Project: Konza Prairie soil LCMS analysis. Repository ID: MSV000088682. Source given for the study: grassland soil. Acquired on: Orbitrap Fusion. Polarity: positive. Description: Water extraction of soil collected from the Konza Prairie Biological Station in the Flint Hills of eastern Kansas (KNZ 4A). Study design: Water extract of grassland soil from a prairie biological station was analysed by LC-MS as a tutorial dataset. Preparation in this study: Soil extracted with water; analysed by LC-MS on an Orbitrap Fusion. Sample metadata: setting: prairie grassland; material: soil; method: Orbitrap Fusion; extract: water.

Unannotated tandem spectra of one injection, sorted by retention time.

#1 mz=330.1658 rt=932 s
m_z = { 312.075, 295.051, 253.121, 231.006, 224.954, 223.000, 215.116, 213.181, 197.032, 185.072, 169.010, 167.031, 148.877, 126.109, 125.045, 99.040, 98.071, 91.082, 72.029, 69.911 };
relInt = { 3, 6, 3, 100, 25, 9, 19, 2, 2, 16, 8, 2, 17, 3, 3, 3, 3, 18, 15, 60 };

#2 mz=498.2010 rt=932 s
m_z = { 366.723, 280.145, 277.915, 217.159, 205.003, 204.003, 187.048, 185.954, 168.928, 167.940, 148.999, 145.011, 144.037, 138.944, 138.014, 137.172, 126.986, 125.970, 98.043, 83.990 };
relInt = { 3, 2, 2, 2, 39, 53, 20, 31, 36, 25, 3, 8, 11, 53, 100, 2, 15, 44, 2, 4 };

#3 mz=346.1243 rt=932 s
m_z = { 328.298, 311.750, 310.993, 304.123, 269.046, 250.979, 246.009, 244.958, 241.087, 231.015, 222.931, 212.984, 203.052, 199.127, 195.975, 195.009, 186.237, 185.104, 181.193, 167.916, 166.968, 147.844, 140.016, 130.068, 125.034, 115.988, 87.884, 69.900 };
relInt = { 8, 6, 34, 10, 24, 8, 8, 9, 30, 100, 8, 22, 44, 7, 9, 8, 7, 79, 7, 22, 10, 6, 19, 12, 18, 38, 9, 92 };

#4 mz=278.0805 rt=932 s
m_z = { 198.076, 191.026, 180.045, 165.029, 154.016, 139.068, 127.037, 120.939, 111.101, 95.024, 59.916, 57.888 };
relInt = { 100, 4, 2, 7, 66, 21, 2, 4, 9, 100, 36, 2 };

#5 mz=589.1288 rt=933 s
m_z = { 423.021, 402.866, 391.854, 380.927, 371.726, 362.993, 360.853, 345.013, 341.164, 333.016, 327.060, 321.141, 316.957, 307.186, 302.930, 291.015, 284.969, 278.984, 273.111, 260.954, 249.076, 243.051, 236.770, 230.970, 218.920, 213.017, 171.108, 158.878 };
relInt = { 100, 4, 3, 37, 4, 29, 5, 22, 4, 7, 3, 5, 3, 4, 7, 21, 13, 26, 4, 19, 3, 9, 3, 9, 13, 4, 3, 5 };

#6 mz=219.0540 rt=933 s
m_z = { 203.119, 202.089, 201.003, 190.915, 187.057, 183.966, 177.038, 173.912, 172.976, 160.963, 157.127, 155.017, 140.984, 138.925, 137.915, 132.935, 131.905, 130.945, 127.005, 125.008, 104.904, 100.924, 99.895, 84.878, 82.051, 68.940, 67.950, 65.049 };
relInt = { 100, 14, 40, 14, 35, 43, 36, 23, 24, 14, 23, 23, 14, 12, 17, 23, 48, 19, 14, 17, 64, 17, 13, 46, 16, 13, 13, 17 };

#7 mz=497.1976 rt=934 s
m_z = { 276.095, 204.015, 185.915, 168.018, 143.997, 137.949, 125.957, 97.976, 84.018 };
relInt = { 4, 50, 36, 37, 14, 100, 41, 2, 3 };

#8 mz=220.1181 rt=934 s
m_z = { 201.994, 184.047, 174.035, 165.950, 155.980, 141.980, 138.094, 130.957, 124.044, 118.135, 116.043, 113.024, 103.028, 99.974, 97.908, 96.055, 95.037, 89.887, 88.124, 86.026, 85.007, 82.955, 73.939, 72.991, 71.993, 70.032, 68.918, 56.989 };
relInt = { 20, 24, 5, 3, 5, 22, 2, 3, 48, 4, 15, 5, 8, 5, 32, 4, 12, 100, 2, 4, 17, 4, 3, 5, 12, 7, 9, 11 };

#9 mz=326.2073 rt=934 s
m_z = { 229.275, 213.025, 211.130, 183.037, 139.945, 115.952, 98.017, 87.968, 86.059, 70.007 };
relInt = { 6, 100, 12, 17, 2, 18, 4, 3, 11, 55 };

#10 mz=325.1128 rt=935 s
m_z = { 294.015, 293.036, 282.949, 275.073, 263.048, 260.864, 243.265, 224.873, 223.001, 208.240, 206.933, 204.845, 194.789, 184.891, 182.011, 181.068, 176.924, 175.892, 158.857, 147.114, 143.180, 127.027, 116.912, 114.055, 108.984, 96.934, 84.956, 84.094 };
relInt = { 5, 8, 13, 11, 8, 6, 6, 5, 8, 20, 8, 16, 11, 8, 7, 6, 35, 8, 21, 6, 10, 37, 6, 6, 6, 16, 100, 6 };

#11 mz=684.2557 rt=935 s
m_z = { 450.313, 358.829, 354.777, 325.266, 288.237, 284.918, 252.812, 240.929, 226.767, 223.115, 163.066, 161.159, 145.884, 144.959, 139.070, 136.865, 126.966, 108.948, 99.001, 96.996, 90.991, 84.897, 68.967 };
relInt = { 3, 5, 3, 2, 4, 10, 2, 4, 7, 6, 19, 3, 2, 100, 3, 2, 44, 7, 3, 14, 2, 47, 4 };

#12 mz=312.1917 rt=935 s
m_z = { 215.819, 214.993, 213.111, 197.087, 189.167, 169.121, 151.060, 116.043, 108.987, 98.064, 73.939, 71.931, 69.924 };
relInt = { 2, 3, 100, 8, 2, 28, 2, 22, 2, 4, 14, 6, 50 };

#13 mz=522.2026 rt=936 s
m_z = { 162.944, 162.013, 144.902, 126.997, 108.944, 98.906, 96.904, 91.010, 84.902 };
relInt = { 12, 2, 100, 48, 5, 2, 16, 7, 66 };

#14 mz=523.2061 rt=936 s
m_z = { 365.661, 327.937, 163.917, 162.929, 145.932, 144.868, 127.991, 126.959, 109.050, 99.103, 98.084, 96.954, 91.028, 85.998, 84.938, 70.880, 70.092 };
relInt = { 2, 2, 8, 12, 42, 100, 20, 41, 3, 4, 4, 15, 7, 17, 78, 2, 2 };

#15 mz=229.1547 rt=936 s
m_z = { 150.981, 115.973, 85.964, 69.918, 68.905 };
relInt = { 2, 100, 84, 25, 9 };

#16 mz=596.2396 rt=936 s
m_z = { 324.736, 254.907, 171.108, 163.036, 161.851, 144.845, 126.938, 116.908, 102.950, 96.934, 92.922, 90.983, 84.975, 73.001 };
relInt = { 2, 7, 2, 90, 4, 100, 61, 3, 5, 34, 44, 56, 53, 4 };

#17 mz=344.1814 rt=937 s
m_z = { 327.018, 326.094, 309.147, 267.132, 245.051, 229.053, 215.146, 209.991, 209.015, 207.942, 201.071, 196.092, 185.030, 183.065, 181.952, 181.001, 167.081, 154.869, 125.033, 118.054, 116.017, 102.067, 90.884, 86.052, 85.044, 83.962, 71.960, 69.913 };
relInt = { 13, 7, 14, 10, 57, 45, 28, 5, 44, 4, 5, 8, 34, 5, 6, 74, 9, 7, 6, 19, 15, 7, 5, 11, 5, 9, 24, 100 };

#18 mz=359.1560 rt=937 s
m_z = { 341.186, 325.048, 324.003, 313.064, 283.055, 273.109, 265.081, 255.030, 245.001, 244.209, 237.005, 226.940, 217.151, 209.024, 208.175, 195.947, 195.060, 185.115, 184.151, 181.046, 180.106, 167.965, 161.925, 150.032, 133.992, 129.999, 128.894, 69.881 };
relInt = { 20, 40, 16, 9, 27, 8, 10, 43, 86, 9, 45, 11, 11, 27, 14, 13, 13, 17, 10, 32, 21, 30, 14, 10, 10, 12, 10, 100 };

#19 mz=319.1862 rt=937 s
m_z = { 286.973, 242.964, 238.032, 233.201, 229.029, 224.942, 221.110, 220.070, 215.044, 214.112, 206.095, 205.218, 199.027, 198.102, 193.014, 186.912, 180.995, 173.145, 147.058, 129.077, 128.093, 118.117, 102.017, 98.052, 87.068, 84.012, 69.061, 59.962 };
relInt = { 3, 3, 4, 3, 3, 3, 3, 4, 11, 3, 100, 3, 4, 3, 5, 5, 4, 3, 8, 7, 3, 8, 3, 2, 3, 3, 5, 6 };

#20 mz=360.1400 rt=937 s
m_z = { 326.122, 325.089, 283.981, 282.858, 259.027, 256.238, 255.162, 246.095, 245.064, 237.111, 223.908, 214.116, 213.113, 200.064, 195.114, 186.074, 184.985, 182.065, 181.041, 167.949, 166.987, 163.076, 147.931, 129.990, 125.062, 84.980, 84.085, 69.929 };
relInt = { 14, 27, 11, 22, 11, 9, 12, 15, 94, 15, 9, 9, 15, 13, 10, 27, 84, 9, 12, 16, 18, 19, 12, 14, 10, 11, 12, 100 };

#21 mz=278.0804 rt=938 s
m_z = { 234.006, 198.120, 191.061, 180.051, 165.085, 154.053, 139.002, 121.042, 111.022, 95.102, 60.053 };
relInt = { 2, 100, 3, 2, 5, 62, 18, 3, 9, 97, 33 };

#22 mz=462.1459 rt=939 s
m_z = { 429.028, 361.667, 358.885, 342.842, 341.033, 333.957, 330.325, 325.013, 316.038, 224.942, 222.970, 199.148, 177.002, 166.889, 163.099, 158.892, 148.978, 144.900, 141.015, 130.868, 127.002, 102.944, 97.036, 91.009, 84.998, 72.900 };
relInt = { 4, 3, 100, 2, 49, 4, 2, 9, 4, 14, 4, 2, 14, 11, 2, 16, 26, 16, 3, 7, 4, 6, 3, 20, 22, 12 };

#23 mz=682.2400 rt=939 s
m_z = { 467.386, 460.432, 336.322, 305.145, 287.191, 280.981, 268.986, 259.092, 256.929, 241.153, 203.047, 200.969, 192.978, 178.960, 162.904, 161.005, 144.875, 138.960, 133.029, 126.965, 115.121, 108.960, 98.875, 96.933, 84.907, 80.911, 70.982, 68.963 };
relInt = { 3, 3, 2, 53, 18, 2, 2, 3, 5, 4, 3, 3, 2, 4, 20, 18, 100, 2, 6, 52, 6, 4, 5, 12, 54, 3, 3, 5 };

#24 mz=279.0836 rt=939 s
m_z = { 234.938, 232.859, 218.912, 214.833, 204.834, 199.116, 198.070, 191.060, 186.869, 176.804, 176.106, 166.012, 158.889, 155.051, 154.044, 148.962, 139.994, 138.928, 120.919, 112.049, 111.009, 103.026, 95.994, 94.988, 60.947, 59.955 };
relInt = { 3, 16, 4, 14, 19, 100, 11, 4, 13, 16, 3, 4, 17, 52, 10, 14, 11, 8, 3, 4, 3, 3, 52, 40, 11, 24 };

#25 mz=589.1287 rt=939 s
m_z = { 450.709, 430.811, 423.090, 405.183, 384.659, 381.033, 375.232, 363.024, 345.053, 327.236, 321.010, 315.059, 302.946, 291.188, 284.946, 282.912, 279.918, 278.854, 277.986, 273.006, 261.034, 246.911, 242.993, 227.275, 202.220, 200.851, 159.043, 143.039 };
relInt = { 3, 2, 100, 7, 3, 37, 3, 30, 24, 7, 9, 4, 8, 3, 6, 2, 3, 17, 11, 12, 20, 3, 15, 3, 3, 3, 3, 3 };

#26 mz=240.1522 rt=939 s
m_z = { 223.032, 222.085, 208.204, 184.007, 167.935, 165.884, 163.880, 162.844, 151.912, 149.152, 144.956, 139.005, 138.061, 134.090, 132.843, 124.970, 112.922, 110.954, 110.049, 109.017, 107.103, 92.112, 90.933, 90.045, 89.006, 84.919, 71.072, 69.082 };
relInt = { 4, 4, 4, 7, 26, 41, 10, 4, 4, 7, 6, 5, 4, 10, 4, 4, 5, 8, 3, 4, 4, 4, 5, 75, 100, 5, 4, 4 };

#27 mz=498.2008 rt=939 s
m_z = { 368.074, 350.328, 346.256, 316.091, 313.915, 299.169, 294.797, 292.249, 281.945, 279.166, 278.012, 205.005, 203.907, 198.945, 187.044, 186.038, 168.956, 167.941, 145.010, 143.951, 139.020, 137.979, 128.114, 127.083, 126.011, 121.154, 97.976, 87.973 };
relInt = { 4, 4, 5, 8, 9, 6, 8, 8, 4, 7, 16, 52, 30, 3, 32, 22, 28, 42, 4, 13, 43, 100, 3, 24, 70, 4, 7, 3 };

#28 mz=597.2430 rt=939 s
m_z = { 407.216, 387.104, 382.863, 368.101, 356.996, 353.378, 312.243, 278.087, 255.195, 254.133, 163.975, 162.965, 149.043, 145.860, 144.891, 127.971, 127.003, 98.958, 97.986, 96.982, 93.887, 92.896, 91.955, 91.039, 85.910, 75.972, 74.990, 60.912 };
relInt = { 2, 3, 4, 2, 3, 3, 3, 14, 2, 6, 22, 65, 4, 41, 100, 20, 47, 6, 8, 24, 3, 39, 11, 55, 13, 2, 12, 8 };

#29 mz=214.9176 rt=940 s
m_z = { 196.958, 185.090, 178.973, 171.964, 169.045, 158.964, 155.910, 150.881, 147.025, 140.949, 126.829, 122.956, 121.118, 118.876, 111.105, 109.075, 100.116, 97.053, 95.101, 92.932, 84.930, 84.021, 82.993, 81.019, 73.983, 71.955, 68.920, 67.076 };
relInt = { 31, 17, 39, 28, 27, 18, 23, 25, 20, 82, 29, 30, 56, 29, 45, 81, 26, 16, 100, 38, 32, 21, 27, 93, 96, 29, 27, 38 };

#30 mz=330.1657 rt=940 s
m_z = { 312.059, 295.089, 231.115, 229.200, 225.005, 223.107, 215.178, 213.124, 196.016, 184.875, 176.966, 168.919, 148.898, 124.973, 90.957, 71.914 };
relInt = { 3, 3, 100, 9, 24, 5, 4, 3, 4, 5, 2, 6, 15, 3, 17, 14 };
